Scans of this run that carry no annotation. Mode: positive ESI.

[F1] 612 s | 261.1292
       mz rel. int.
 144.0736        10
 159.0804        11
 178.9561        10
 202.8667         6
 210.8775         8
 221.1504         6
 225.8850        10
 229.8961        12
 261.1307       100

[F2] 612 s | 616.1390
       mz rel. int.
 149.0443        24
 167.0512        13
 222.0866        16
 223.0793        34
 239.0930        24
 240.0921        23
 241.0900        26
 242.0934        30
 266.9908        20
 267.9966        31
 268.9935        58
 270.9926        15
 282.0479        36
 283.0399        28
 285.0112        32
 285.0451        16
 287.0051        24
 288.0084        12
 299.0630        23
 300.0560        12
 301.0572        35
 330.9601        14
 355.0653        33
 356.0664        73
 357.0643       100
 358.0645        99
 359.0710        37
 401.9904        14
 402.9998        20
 403.9870        15
 404.9832        26
 405.9767        12
 417.0315        23
 421.9914        20
 422.9830        13
 616.1412        62

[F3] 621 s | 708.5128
       mz rel. int.
 115.0852         4
 156.9853         4
 166.0839         3
 173.0740         4
 211.0612         3
 234.1007         4
 245.2262         4
 271.0765         3
 368.9577         3
 383.1360         8
 422.9665         3
 439.2018        14
 440.2000         6
 473.0170         4
 495.1973         4
 495.2633        61
 495.3469         5
 496.2608        28
 525.1870         4
 551.3267       100
 551.4022         4
 552.2628         3
 552.3310        35
 552.4661         4
 553.3773         3
 554.3412         6
 563.4663         3
 607.3906        78
 608.3939        41
 609.3361         3
 609.3899        10
 615.3792         3
 663.4549        57
 664.4512        18
 665.4593         4
 705.5583         5

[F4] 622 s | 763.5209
       mz rel. int.
 101.0700       100
 192.9153        13
 213.0058        11
 214.9722        11
 218.0888         7
 261.0266         7
 326.1790         7
 353.8997        11
 369.0071        10
 439.1946        10
 497.0044         7
 561.2737         6
 595.2745        10
 595.3308         9
 604.0457         6
 606.2620         7
 615.4841         8
 621.4999        13
 693.4815         6
 696.5368         7
 705.5417         6
 720.5015         6
 725.0749         8
 727.4329         7
 761.4042         8

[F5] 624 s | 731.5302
       mz rel. int.
 115.9611        13
 129.9890        43
 188.0189        22
 202.8976        52
 323.0146        33
 356.9525        31
 378.2533        25
 399.9919        39
 424.1327        27
 448.2964        17
 498.3761        25
 527.3494        34
 529.3506        39
 532.9413        40
 540.3906        31
 541.1324        28
 576.4855        27
 585.3915        24
 607.3296        21
 607.3981        37
 616.4861        23
 670.3216        37
 685.4673        17
 686.4453        71
 687.4448       100
 688.4578        25
 691.0497        28
 692.5809        26
 692.9645        13
 711.5276        34
 727.8884        43
 727.9664        18
 728.4948        15
 728.9822        31
 729.6181        14
 731.5396       100

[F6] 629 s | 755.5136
       mz rel. int.
 143.0087        15
 176.0627        19
 194.9888        14
 200.0760         9
 213.0862         9
 224.0882        14
 268.9317        15
 308.9674        10
 313.0378        10
 388.4448         5
 395.2404        11
 435.2375         8
 455.2101        16
 475.2871        10
 491.0104        11
 509.0169        10
 511.2635        16
 527.0631        14
 553.2940         9
 555.3484        17
 559.5244        15
 589.4724         9
 600.2371        11
 672.9788         9
 691.2200         7
 696.5271        11
 703.4688        15
 733.5166        26
 751.6803        14
 755.5104       100

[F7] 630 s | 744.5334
       mz rel. int.
 152.9761        14
 175.1375        18
 207.8923        12
 208.0707        12
 213.0477        13
 226.9487         9
 227.0277        12
 233.0821        12
 238.8948         9
 257.0869        12
 287.1740        17
 298.1785        10
 302.0473        11
 358.1517         9
 378.9539        16
 381.1581        11
 392.8996        15
 399.2545        14
 415.2476        11
 450.2000        15
 511.3747         9
 596.0124         9
 604.3995        13
 627.2712        13
 663.9886         9
 681.0975        10
 686.9985        15
 691.4584        12
 692.9984        13
 695.3122        10
 705.8891         9
 707.0435         9
 717.2458        16
 742.4856        12
 742.9918        11
 744.5348       100

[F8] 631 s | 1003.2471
       mz rel. int.
 167.0564        12
 223.0658         7
 266.9971         8
 281.0493         9
 282.0488         7
 285.0042        10
 286.0085         7
 287.0026         8
 297.0758         6
 299.0580        34
 300.0653        14
 341.0210        11
 343.0195        11
 344.0107         7
 355.0708        55
 356.0697        61
 357.0699        23
 358.0613        12
 359.0258        20
 360.0210        14
 361.0280         7
 362.0245         8
 371.0988        34
 372.0992        20
 373.1047        23
 374.1037        10
 416.0437         8
 429.0874        27
 430.0938        21
 431.0803        10
 432.0826        10
 445.1164        10
 447.1120         8
 448.1189        10
 503.0963        14
1003.2504       100

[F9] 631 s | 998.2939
       mz rel. int.
 150.0641         5
 207.0381         5
 221.1051         4
 223.0593        26
 239.0829         4
 267.0012         7
 267.9978         8
 281.0495        16
 282.0454         6
 283.0409         6
 285.0087        12
 287.0132         8
 297.0770         9
 299.0598        28
 341.0093        19
 342.0104         5
 343.0160         5
 355.0105         6
 355.0684       100
 355.1174         5
 356.0681        16
 357.0657        37
 359.0304        19
 360.0257        14
 371.1020        26
 372.0992        14
 373.0684         5
 373.1007         5
 373.1395         5
 429.0871        44
 430.0894        15
 431.0771         8
 445.1187        19
 446.1126         8
 503.1171         8
 504.0985         7

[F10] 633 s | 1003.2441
       mz rel. int.
 149.0411         8
 209.0262        19
 218.1111         8
 222.0854        10
 223.0623         9
 224.0604         9
 226.9537        10
 281.0411        10
 282.0455        10
 283.0573         8
 299.0536        24
 299.0929         9
 301.0573        19
 340.9839         9
 341.0149        19
 342.0203        29
 343.0130        16
 344.0294        13
 355.0671        82
 356.0678        31
 357.0689        34
 358.0642        16
 359.0191        12
 360.0396        11
 361.0240        29
 371.0981        21
 372.1020        26
 375.0912         9
 429.0885        30
 430.0816        25
 431.0910        26
 445.1167        11
 446.1415         9
 651.2692         8
1001.4664         8
1003.2393       100

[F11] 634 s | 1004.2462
       mz rel. int.
 216.9258        22
 222.2716        13
 240.0866        17
 286.0053        26
 304.0241        26
 341.0260        18
 355.0700        29
 356.0078        15
 372.1006        14
 373.0885        10
 400.9969        23
 420.9928        14
 429.0715        35
 430.1032        23
 468.9860        18
 490.0096        13
 507.1156        25
 698.9973        21
 902.9552        13
 920.8807        19
 939.4437        21
 959.9778        11
 988.3400        11
1002.1965        10
1002.2352         9
1004.2582       100

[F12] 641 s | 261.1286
       mz rel. int.
 145.1012         5
 150.1028        16
 154.0747        18
 184.0995        14
 203.0681        13
 203.1098        13
 219.1527        31
 261.1316       100

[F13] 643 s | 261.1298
       mz rel. int.
 116.9655        13
 119.0568         9
 170.0951        11
 201.1085        10
 219.1382         9
 232.8552         8
 261.1313       100

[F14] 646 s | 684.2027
       mz rel. int.
 115.0824        18
 116.0766        11
 147.0650        32
 149.0422        29
 207.0359        22
 219.2071        10
 221.0845        36
 221.1193        11
 222.0836        15
 225.0404        23
 226.0429        21
 239.0915        20
 240.0979        14
 241.0855        15
 266.9952        23
 281.0535        18
 299.0548        22
 301.0651        11
 326.9718        11
 341.0179       100
 342.0169        15
 343.0171        12
 352.2988        15
 355.0735        80
 356.0720        13
 357.0784        24
 359.0321        53
 360.0263        19
 361.0257        39
 400.9832        20
 429.0862        67
 430.1042        11
 431.0865        12
 490.0550        11
 550.9897        11
 681.2658        31

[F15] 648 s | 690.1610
       mz rel. int.
 151.0424        44
 207.1024        20
 216.9231        21
 221.0789        26
 222.0817        20
 226.9943        20
 227.0203        18
 239.0946        21
 240.0860        18
 241.0878        23
 283.0511        21
 287.0055        21
 301.0542        21
 319.3315        22
 341.0203        22
 342.0177        36
 342.1219        25
 343.0130        43
 344.0467        23
 344.9831        22
 345.0157        25
 355.0697        30
 356.0733        40
 357.0700        27
 358.0627        40
 359.0262        23
 360.0442        33
 362.0302        30
 363.0285        34
 432.0867        59
 603.5020        20
 687.1168        19
 687.4926        65
 687.9957        19
 688.5139        24
 690.1581       100

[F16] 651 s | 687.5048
       mz rel. int.
 203.0671        16
 207.0269        11
 209.0090        16
 222.0856        14
 239.0928        11
 267.0033        13
 274.0921        10
 282.0495        12
 299.1628        11
 333.1395        10
 342.0159        12
 355.0474        11
 357.0741        18
 359.0389        14
 360.0270        20
 361.0228        11
 375.0770        14
 400.9829         9
 407.3377         8
 429.0861        15
 431.0885        14
 432.0881        12
 454.9600        12
 459.9949        17
 469.1881        14
 476.9908        27
 480.3267        16
 486.9944        14
 511.1571        10
 555.3577        12
 606.9660        12
 684.1277         9
 684.2354        10
 685.4381        34
 685.5509         9
 687.5070       100

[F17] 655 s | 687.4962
       mz rel. int.
 107.9712        21
 137.0721        12
 192.0680        11
 226.9480        14
 266.9956         8
 285.0036        10
 294.9262         7
 319.2458        13
 356.0728        16
 357.0717        10
 359.9989        12
 369.3009         7
 371.2548         5
 377.3070         7
 392.9652         8
 401.0025        11
 413.2125         9
 429.0315         9
 429.0796        14
 430.0910         9
 445.1040         7
 500.9857        15
 550.4829        12
 554.4181         9
 576.4750         8
 585.9401         6
 600.2302         8
 603.9659         9
 643.3918         7
 644.9625         8
 660.0195        13
 670.7730         8
 684.4814         6
 685.4352        17
 685.4614        20
 687.5053       100

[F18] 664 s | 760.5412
       mz rel. int.
 235.0232        17
 262.0625        47
 269.9187        40
 298.2792        26
 364.9809        29
 375.2497        15
 386.9761        21
 418.9918        34
 517.0116        23
 559.3718        26
 597.4483        33
 608.9757        31
 615.9532        23
 629.4917        28
 649.0225        23
 673.0383        17
 673.4263        42
 676.0099        24
 689.6177        26
 693.0021        17
 694.2691        35
 718.3651        36
 756.4894        25
 756.9801        38
 757.5455        52
 758.5002        52
 758.5345        32
 758.6013        24
 758.7480        49
 760.5344       100

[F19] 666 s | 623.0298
       mz rel. int.
 122.0035        10
 171.9524         7
 182.9624         9
 212.9146         7
 226.9085         7
 251.0240         9
 268.9331         8
 269.9356        10
 274.9358         8
 286.9857         9
 288.9852         7
 289.9900         7
 290.9469         9
 309.9547         8
 329.9684        10
 331.2074         7
 353.9521         9
 393.9749        34
 411.9904        13
 413.9860        18
 415.9722        42
 416.0253         9
 423.1442         8
 455.9827        27
 457.9788        16
 474.1001         7
 475.9983        20
 477.9886        23
 478.0389         7
 540.0080       100
 541.0312        11
 542.0078         8
 558.0190        39
 559.1003         8
 574.3500         9
 623.0334        96

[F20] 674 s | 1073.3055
       mz rel. int.
 147.0650         9
 149.0459        10
 167.0548        10
 223.0743        14
 225.0247        10
 226.9500        10
 267.9998        10
 281.0500        30
 283.0370         8
 285.0070        15
 295.1023         8
 297.0811        12
 299.0614        21
 300.0555        10
 342.0180         8
 355.0653        53
 355.1252         9
 356.0716        29
 358.0703         7
 359.0403        10
 360.0165        22
 361.0310         9
 371.1025       100
 372.0877         9
 373.0851         9
 377.1882         7
 415.0399        22
 417.0327         8
 429.0835        39
 447.1075        10
 458.1629        10
 579.1446         7
 593.3051         8
 637.9277         8
 841.5353         8
 954.9214         9

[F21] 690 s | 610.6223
       mz rel. int.
 134.9913        11
 137.0040         7
 209.0392        10
 221.0739        14
 246.9958        11
 266.9965         7
 281.3215        10
 282.1653         8
 282.2756       100
 283.2805        13
 284.2581        10
 285.0526        11
 299.0632        12
 299.3042        34
 300.3014         8
 306.9926         9
 309.3364         8
 310.3088        87
 310.3597        14
 311.3104        15
 326.8562        18
 327.3357        50
 328.3389        11
 328.3697        15
 340.9661         8
 477.0140         6
 503.7732         9
 545.2972        10
 565.5822        23
 566.5660         7

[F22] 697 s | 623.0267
       mz rel. int.
 119.0146         8
 126.0186        12
 129.9851        16
 182.9707         8
 208.9576        10
 224.8633         6
 240.9542         8
 252.0196         8
 291.9565         6
 309.9346         9
 311.9586         6
 329.9570         7
 331.9550         7
 350.9890         6
 351.9369         7
 351.9699        12
 393.9726        20
 394.9435         6
 395.9691        12
 413.9868         8
 415.9683        10
 415.9912         9
 417.2684         9
 423.1205         8
 456.0006        27
 457.0030         7
 475.9993        19
 477.9891        38
 478.9683         9
 486.9698         6
 507.0944         6
 540.0112       100
 541.0103         6
 558.0250         8
 573.3796         8
 620.3841         7

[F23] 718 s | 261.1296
       mz rel. int.
 126.0983        77
 128.0543        93
 146.9738        84
 151.0733        81
 163.1202        66
 165.0909        90
 190.9709        40
 217.1054        69
 223.8951       100

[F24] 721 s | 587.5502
       mz rel. int.
 205.0280        10
 222.9775        16
 249.9151        21
 251.0613        12
 260.9858        15
 273.0261        17
 275.0939        23
 319.1074        12
 450.3289        10
 451.3875        12
 499.0161        20
 507.0316        16
 539.4662        13
 557.8718        19
 584.2546        12
 587.5417       100

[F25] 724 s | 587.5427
       mz rel. int.
 217.0784        12
 221.0530        11
 228.0273        11
 230.9319        12
 255.0563        11
 261.1252        11
 313.9698        10
 315.1721        21
 325.1244        12
 333.1297        15
 347.1162         7
 350.1885        18
 362.9641        11
 382.9915        17
 435.1889        10
 451.0014        16
 490.1680         7
 517.2900         9
 547.2842        18
 574.0515        12
 587.5450       100

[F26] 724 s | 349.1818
       mz rel. int.
 179.1121        57
 183.8956       100
 213.0181        60
 215.1843        93
 236.9185        21
 277.2014        78
 323.0811        51
 347.2140        63

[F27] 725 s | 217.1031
       mz rel. int.
 102.9477        10
 122.0802         7
 133.0795         8
 150.0850         7
 175.1180         4
 177.1113        13
 188.0763         6
 215.0989         6
 217.1038       100

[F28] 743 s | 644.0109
       mz rel. int.
 174.8835        12
 247.8644         8
 250.8711        11
 277.8936         6
 281.8402         7
 322.8793        10
 328.9307         7
 338.8138        11
 339.8487        12
 351.8279        12
 356.9772        10
 357.2051         5
 365.7947         7
 368.9296         8
 379.7898         6
 382.8216        10
 404.8697        10
 413.8128        11
 449.0812         4
 459.9816         4
 463.8431         8
 472.6624         6
 481.7126         5
 487.2403         7
 498.6879        10
 528.7488         5
 538.0043         7
 539.8668        15
 548.6688         8
 554.7114         5
 585.5007        14
 596.9592         6
 610.6838         9
 625.1641         6
 640.6329        10
 644.0161       100

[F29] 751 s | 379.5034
       mz rel. int.
 115.9576       100
 116.9731        13
 126.9674        15
 133.9706        15
 137.9592        20
 175.9530        13
 222.8604        11
 230.8826        24
 238.8395        14
 248.8853        11
 250.8554        16
 265.9435        15
 268.9716        17
 270.9618        16
 286.9304        13
 289.9360        11
 290.8793        19
 297.8620        11
 297.9889        15
 298.8699        12
 298.9648        15
 300.8149        12
 313.9448        16
 313.9918        20
 315.7857        13
 319.8131        18
 320.2750        17
 327.9910        31
 350.9668        19
 353.9676        13
 357.9834        13
 373.9751        13

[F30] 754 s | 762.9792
       mz rel. int.
 230.8854         9
 232.9252        11
 236.8690         9
 248.8943        10
 250.9450        10
 264.8712         9
 274.9239         8
 290.9237         9
 378.8611        10
 473.7622        11
 477.9849         9
 497.9944        13
 517.9951        10
 536.3003        10
 540.0079        23
 583.9292         8
 602.0211        44
 609.5805         8
 618.0521         8
 622.0444        13
 635.8297         9
 657.9536         9
 675.9716        11
 676.9711        12
 677.9720       100
 678.9482        19
 693.9922        11
 695.9689        58
 696.9695        14
 701.9466         9
 705.9817        10
 719.9666        14
 721.9511        89
 722.9670        15
 739.9682        22
 740.9624        11

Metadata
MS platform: maXis
Method: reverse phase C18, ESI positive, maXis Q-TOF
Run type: blank
Title: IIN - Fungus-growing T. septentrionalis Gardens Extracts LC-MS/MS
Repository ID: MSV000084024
